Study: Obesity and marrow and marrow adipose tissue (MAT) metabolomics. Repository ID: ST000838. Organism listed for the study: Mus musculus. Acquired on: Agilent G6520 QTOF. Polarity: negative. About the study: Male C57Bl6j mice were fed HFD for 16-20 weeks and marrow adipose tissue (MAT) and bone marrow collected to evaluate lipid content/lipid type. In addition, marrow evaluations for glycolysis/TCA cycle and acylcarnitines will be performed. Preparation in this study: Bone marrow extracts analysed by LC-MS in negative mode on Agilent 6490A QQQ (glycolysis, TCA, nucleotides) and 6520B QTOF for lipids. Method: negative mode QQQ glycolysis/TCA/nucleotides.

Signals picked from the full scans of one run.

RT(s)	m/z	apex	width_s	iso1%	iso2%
310	361.188	8.9e2	15	-	-
311	275.111	1.6e3	35	-	-
312	377.184	1.2e3	56	-	-
312	160.842	1.1e3	5	-	-
312	501.268	8.7e2	34	-	-
312	326.025	7.9e2	37	-	-
313	281.251	1.3e3	96	-	-
313	233.103	1.2e3	26	-	-
313	301.217	9.0e2	55	-	-
314	171.139	1.6e3	70	-	-
314	201.081	1.2e3	8	-	-
314	303.233	8.4e2	63	-	-
314	143.035	7.9e2	12	-	-
314	315.144	7.9e2	10	-	-
315	415.180	8.0e2	24	-	-
316	329.100	1.3e3	13	-	-
316	169.087	1.0e3	10	-	-
316	327.071	7.8e2	10	-	-
317	157.053	9.8e2	7	-	-
317	212.933	8.8e2	9	-	-
317	288.075	8.3e2	11	-	-
317	293.182	7.7e2	14	-	-
318	335.907	8.2e2	59	-	-
318	489.282	8.0e2	18	-	-
318	303.149	7.8e2	8	-	-
319	253.021	1.3e3	11	-	-
319	341.037	9.4e2	16	-	-
320	217.110	1.4e3	12	-	-
320	169.051	1.1e3	9	-	-
320	529.291	7.6e2	13	-	-
321	250.984	1.1e3	35	-	-
321	502.258	8.0e2	24	-	-
321	287.115	7.7e2	18	-	-
322	250.044	1.0e3	6	-	-
322	268.905	9.1e2	54	-	-
322	280.988	8.7e2	12	-	-
323	330.979	1.2e3	25	-	-
323	250.981	1.0e3	13	-	-
323	486.253	7.6e2	9	-	-
325	347.178	8.5e2	15	-	-
325	361.185	8.3e2	13	-	-
326	101.062	1.0e3	13	-	-
326	444.978	8.3e2	59	-	-
326	329.096	1.5e3	27	-	-
326	325.186	1.2e3	22	-	-
326	529.287	8.3e2	45	-	-
327	180.993	9.9e2	23	-	-
327	347.091	9.8e2	21	-	-
328	159.067	1.2e3	12	-	-
328	289.116	9.5e2	21	-	-
328	101.026	9.3e2	7	-	-
328	97.067	8.9e2	11	-	-
328	338.900	7.6e2	30	-	-
329	111.009	1.7e3	10	-	-
329	250.044	1.0e3	7	-	-
329	321.159	1.0e3	11	-	-
329	293.184	7.9e2	13	-	-
330	347.172	9.6e2	14	-	-
331	327.022	1.4e3	8	-	-
331	331.100	9.6e2	14	-	-
331	246.106	7.7e2	8	-	-
332	346.929	1.4e3	6	-	-
332	230.989	1.0e3	96	-	-
332	289.914	9.8e2	14	-	-
332	430.978	7.9e2	115	-	-
333	157.089	9.1e2	10	-	-
333	262.069	8.3e2	31	-	-
334	195.040	8.9e2	15	-	-
335	305.164	1.2e3	39	-	-
335	313.914	8.9e2	22	-	-
336	231.121	1.5e3	8	-	-
336	356.996	1.1e3	15	-	-
336	255.825	9.0e2	34	-	-
336	489.274	7.7e2	6	-	-
338	501.266	8.1e2	21	-	-
339	301.218	9.8e2	41	-	-
339	217.110	9.6e2	20	-	-
339	297.035	8.6e2	13	-	-
341	194.910	1.4e3	9	-	-
341	330.973	1.3e3	8	-	-
341	253.021	1.1e3	23	-	-
341	255.825	8.2e2	22	-	-
342	527.278	8.0e2	14	-	-
343	515.278	8.8e2	35	-	-
344	177.043	1.5e3	104	-	-
345	310.904	1.6e3	196	-	-
345	145.052	1.1e3	8	-	-
345	293.178	8.0e2	18	-	-
345	83.051	7.7e2	7	-	-
346	127.042	1.8e3	9	-	-
346	263.112	1.2e3	11	-	-
346	259.122	9.5e2	5	-	-
347	311.171	1.2e3	128	-	-
347	587.352	9.7e2	28	-	-
348	249.116	1.7e3	7	-	-
348	331.106	1.1e3	22	-	-
349	325.182	8.8e2	9	-	-
350	421.229	1.1e3	69	-	-
351	272.886	1.3e3	95	-	-
351	199.808	9.4e2	28	-	-
352	292.894	1.6e3	239	-	-
353	194.908	1.5e3	115	-	-
353	269.250	8.2e2	51	-	-
354	195.036	8.2e2	54	-	-
355	275.113	1.2e3	18	-	-
355	325.185	1.1e3	22	-	-
356	290.908	9.9e2	64	-	-
356	241.220	8.3e2	8	-	-
356	276.932	7.8e2	11	-	-
357	289.913	9.3e2	24	-	-
358	489.278	9.6e2	89	-	-
359	143.074	9.1e2	11	-	-
359	262.065	8.4e2	9	-	-
362	327.023	1.5e3	8	-	-
365	396.869	8.1e2	21	-	-
366	472.246	7.9e2	39	-	-
367	394.979	1.0e3	12	-	-
367	502.258	9.2e2	39	-	-
369	193.056	1.6e3	163	-	-
369	268.904	1.0e3	46	-	-
369	587.353	7.7e2	25	-	-
370	515.285	7.8e2	11	-	-
371	389.123	9.7e2	20	-	-
371	289.910	8.4e2	12	-	-
372	265.150	1.1e3	27	-	-
373	250.045	1.1e3	34	-	-
373	253.220	1.1e3	100	-	-
374	115.042	1.1e3	14	-	-
378	289.913	8.5e2	7	-	-
379	486.256	9.9e2	40	-	-
379	529.293	8.4e2	14	-	-
381	212.932	1.1e3	44	-	-
382	356.997	1.7e3	116	-	-
382	470.257	1.2e3	139	-	-
382	180.992	9.4e2	44	-	-
382	262.065	8.5e2	28	-	-
383	263.058	1.8e3	111	-	-
383	209.066	1.1e3	10	-	-
383	259.924	1.0e3	111	-	-
383	472.252	7.9e2	12	-	-
383	338.900	7.7e2	46	-	-
384	327.024	1.9e3	19	-	-
384	330.978	1.3e3	68	-	-
384	365.033	1.0e3	19	30	-
384	501.267	9.0e2	63	-	-
385	329.096	1.8e3	201	-	-
385	211.064	7.8e2	87	-	-
385	583.328	7.7e2	28	-	-
386	250.048	1.6e3	6	-	-
386	257.928	1.3e3	49	-	-
386	317.099	1.3e3	17	-	-
386	331.921	1.1e3	25	-	-
386	388.135	1.1e3	33	-	-
386	276.936	1.1e3	24	-	-
386	501.260	1.0e3	28	-	-
386	515.277	8.4e2	27	-	-
386	304.071	8.3e2	13	-	-
386	415.177	8.2e2	31	-	-
387	331.100	1.5e3	51	-	-
387	297.031	1.4e3	24	-	-
387	136.892	1.3e3	91	-	-
387	311.912	1.3e3	66	-	-
387	503.275	1.2e3	88	-	-
387	488.268	8.6e2	25	-	-
387	337.901	8.3e2	79	-	-
387	318.065	8.0e2	13	-	-
387	346.096	7.6e2	29	-	-
388	288.071	1.6e3	14	-	-
388	332.919	1.4e3	46	-	-
388	472.247	1.2e3	8	-	-
388	325.187	1.0e3	21	-	-
388	389.022	9.7e2	31	-	-
388	517.272	7.7e2	32	-	-
389	250.043	1.7e3	49	-	-
389	372.138	9.8e2	84	-	-
389	329.925	9.5e2	19	-	-
390	529.289	9.1e2	34	-	-
390	335.905	9.0e2	42	-	-
390	587.349	8.9e2	42	-	-
390	291.099	8.4e2	16	-	-
391	268.902	9.3e2	5	-	-
392	265.148	9.3e2	20	-	-
393	275.108	8.8e2	8	-	-
393	396.868	8.4e2	35	-	-
395	171.139	1.3e3	79	-	-
395	272.887	1.0e3	37	-	-
395	430.977	8.4e2	31	-	-
395	212.934	7.9e2	4	-	-
396	311.172	1.2e3	31	-	-
397	265.150	9.6e2	25	-	-
397	317.092	8.4e2	13	-	-
397	230.987	8.3e2	110	-	-
399	289.910	9.5e2	23	-	-
400	289.913	8.9e2	19	-	-
401	280.985	7.8e2	24	-	-
402	288.067	1.0e3	11	-	-
402	233.060	9.3e2	7	-	-
402	587.349	8.0e2	32	-	-
403	341.036	1.1e3	88	-	-
405	212.931	1.0e3	17	-	-
406	259.922	8.2e2	22	-	-
407	389.119	1.0e3	10	-	-
407	515.282	7.9e2	19	-	-
409	276.933	7.8e2	13	-	-
410	299.204	1.1e3	127	-	-
410	289.097	8.7e2	8	-	-
411	461.272	8.0e2	12	-	-
412	198.954	7.7e2	7	-	-
414	389.124	9.0e2	16	-	-
415	276.052	1.6e3	36	-	-
415	325.188	8.7e2	35	-	-
417	289.913	1.0e3	55	-	-
417	472.243	8.3e2	10	-	-
418	327.021	1.7e3	41	-	-
418	253.016	8.6e2	9	-	-
419	287.912	1.7e3	10	-	-
420	259.925	8.3e2	11	-	-
421	332.917	1.2e3	17	-	-
421	269.249	7.7e2	10	-	-
422	177.043	1.2e3	62	-	-
423	341.034	1.1e3	25	-	-
424	317.097	9.5e2	10	-	-
424	517.275	8.3e2	17	-	-
425	198.956	8.5e2	17	-	-
426	136.895	9.4e2	10	-	-
427	461.272	8.5e2	22	-	-
429	164.838	9.6e2	97	-	-
429	253.016	9.3e2	7	-	-
430	365.033	9.4e2	35	-	-
431	137.036	1.6e3	15	-	-
431	311.170	9.7e2	13	-	-
433	318.070	9.0e2	46	-	-
433	529.287	8.4e2	10	51	-
434	212.933	9.7e2	6	-	-
434	297.030	9.6e2	26	-	-
435	119.020	1.5e3	79	-	-
435	331.100	1.3e3	30	-	-
435	297.033	9.1e2	6	-	-
435	421.223	7.7e2	8	-	-
436	330.087	8.2e2	32	-	-
438	330.978	1.5e3	54	-	-
438	332.920	9.9e2	110	-	-
438	389.122	9.0e2	9	-	-
438	212.929	8.6e2	6	-	-
439	253.020	9.2e2	7	-	-
439	259.921	7.9e2	6	-	-
440	288.070	1.3e3	40	-	-
440	268.903	1.0e3	49	-	-
440	311.909	8.6e2	20	-	-
441	290.909	9.7e2	40	-	-
441	276.934	8.1e2	35	-	-
442	275.108	9.7e2	32	-	-
443	325.183	9.6e2	25	-	-
443	290.906	8.8e2	15	-	-
444	311.174	8.5e2	11	-	-
444	313.911	7.8e2	36	-	-
445	390.127	7.9e2	29	-	-
445	262.065	7.7e2	25	-	-
446	331.104	1.2e3	5	-	-
448	317.092	9.1e2	10	-	-
449	250.041	1.5e3	12	-	-
451	529.283	8.0e2	22	-	-
451	346.097	7.6e2	20	-	-
452	297.033	1.1e3	28	-	-
452	269.250	8.9e2	12	-	-
452	403.000	7.9e2	50	-	-
453	501.265	1.1e3	46	-	-
454	389.125	1.1e3	25	-	-
455	372.139	7.9e2	19	41	67
456	251.036	8.5e2	24	-	-
456	194.912	7.9e2	7	-	-
460	275.109	9.0e2	26	-	-
460	489.277	8.4e2	19	-	-
462	275.055	8.5e2	30	-	-
462	275.104	7.8e2	8	-	-
463	290.069	7.7e2	21	-	-
464	346.092	8.1e2	13	-	-
464	317.090	7.9e2	5	-	-
466	230.991	8.7e2	20	-	-
466	269.249	7.9e2	37	-	-
467	263.059	1.4e3	37	-	-
468	317.095	1.1e3	9	-	-
469	212.931	9.4e2	33	-	-
469	198.955	8.0e2	36	-	-
470	253.016	9.5e2	4	-	-
470	330.090	7.8e2	16	-	-
471	331.100	1.7e3	30	-	-
471	318.064	8.5e2	11	-	-
472	177.041	1.1e3	6	-	-
472	180.992	9.4e2	20	-	-
472	303.234	8.2e2	12	-	-
475	119.020	1.7e3	131	-	-
476	317.090	8.8e2	8	-	-
479	193.056	1.6e3	192	-	-
479	297.030	8.4e2	10	-	-
480	388.135	1.4e3	96	-	-
480	209.069	1.1e3	11	-	-
480	503.274	8.2e2	58	44	-
481	241.219	1.3e3	97	-	-
482	227.203	1.6e3	350	-	-
482	389.122	1.2e3	69	-	-
482	346.096	8.2e2	20	-	-
485	388.132	1.0e3	12	-	-
485	372.136	9.7e2	18	-	-
485	472.248	8.6e2	15	-	-
488	331.103	1.4e3	26	-	-
489	262.069	8.8e2	46	-	-
489	489.278	8.4e2	27	-	-
489	503.278	8.1e2	8	-	-
489	259.924	7.8e2	14	-	-
490	275.056	9.0e2	67	-	-
490	234.998	8.4e2	45	-	-
491	317.094	1.1e3	13	-	-
493	330.976	1.1e3	51	-	-
493	257.928	7.7e2	12	-	-
493	180.993	7.6e2	43	-	-
494	250.042	1.4e3	44	-	-
494	318.066	9.9e2	30	-	-
496	281.250	1.4e3	108	-	-
496	268.903	1.2e3	52	-	-
496	326.024	1.1e3	111	-	-
496	253.019	9.8e2	7	-	-
497	177.040	1.1e3	28	-	-
497	297.029	9.4e2	19	-	-
500	171.139	1.3e3	107	-	-
501	275.107	9.5e2	57	-	-
501	330.087	8.7e2	30	-	-
501	257.931	8.1e2	23	-	-
502	209.068	9.9e2	27	-	-
502	233.049	8.3e2	8	-	-
502	251.034	8.0e2	11	-	-
503	266.806	7.8e2	20	-	-
504	402.996	8.2e2	6	-	-
506	270.798	1.0e3	17	-	-
507	326.027	9.6e2	11	-	-
508	317.096	9.7e2	19	-	-
508	257.926	8.5e2	10	-	-
509	270.901	8.6e2	20	-	-
512	195.036	8.5e2	33	-	-
513	330.920	1.3e3	8	-	-
514	365.032	8.0e2	70	-	-
515	270.800	1.1e3	13	-	-
516	263.058	1.5e3	114	-	-
516	389.119	1.3e3	8	-	-
516	331.101	1.3e3	18	-	-
517	250.042	1.3e3	11	-	-
518	177.044	1.3e3	10	-	-
518	176.985	1.1e3	74	-	-
519	297.034	7.9e2	8	-	-
520	59.015	1.7e3	80	-	-
521	299.204	1.1e3	58	-	-
521	472.247	8.1e2	25	-	-
521	538.960	8.1e2	10	-	-
524	380.978	1.5e3	143	-	-
524	311.171	1.0e3	49	-	-
524	430.978	1.0e3	22	-	-
524	421.230	8.7e2	7	-	-
524	583.328	8.4e2	48	-	-
524	394.978	8.2e2	23	-	-
525	266.807	9.9e2	40	-	-
525	318.072	9.3e2	14	-	-
525	325.186	7.6e2	28	-	-
526	265.149	7.7e2	47	-	-
527	94.926	1.4e3	107	-	-
527	297.031	9.2e2	12	-	-
527	318.068	9.2e2	8	-	-
527	390.129	9.1e2	17	-	-
528	346.094	1.0e3	34	-	-
528	488.270	7.8e2	44	-	-
529	266.804	8.8e2	24	-	-
530	389.120	1.2e3	12	-	-
530	235.001	1.1e3	11	-	-
531	250.045	1.5e3	15	-	-
531	257.928	8.3e2	10	-	-
533	230.988	9.2e2	101	-	-
534	150.888	1.5e3	126	-	-
534	330.923	1.5e3	20	-	-
534	326.024	1.1e3	41	-	-
534	317.092	1.0e3	24	-	-
534	343.107	7.7e2	24	-	-
535	281.251	1.3e3	65	-	-
535	297.032	9.8e2	17	-	-
536	285.103	1.7e3	120	-	-
536	314.907	9.4e2	11	-	-
540	177.042	1.4e3	21	-	-
540	241.217	1.1e3	11	-	-
541	529.289	7.6e2	46	-	-
542	116.966	1.4e3	137	-	-
542	257.931	9.4e2	7	-	-
542	290.073	9.2e2	32	-	-
542	122.969	8.5e2	29	-	-
543	318.069	1.0e3	40	-	-
543	212.931	1.0e3	48	-	-
543	291.102	8.8e2	21	-	-
543	280.987	8.0e2	92	-	-
544	233.001	1.8e3	7	-	-
544	303.234	1.0e3	34	-	-
544	472.248	8.4e2	13	-	-
545	194.908	1.0e3	19	-	-
546	128.035	1.0e3	86	-	-
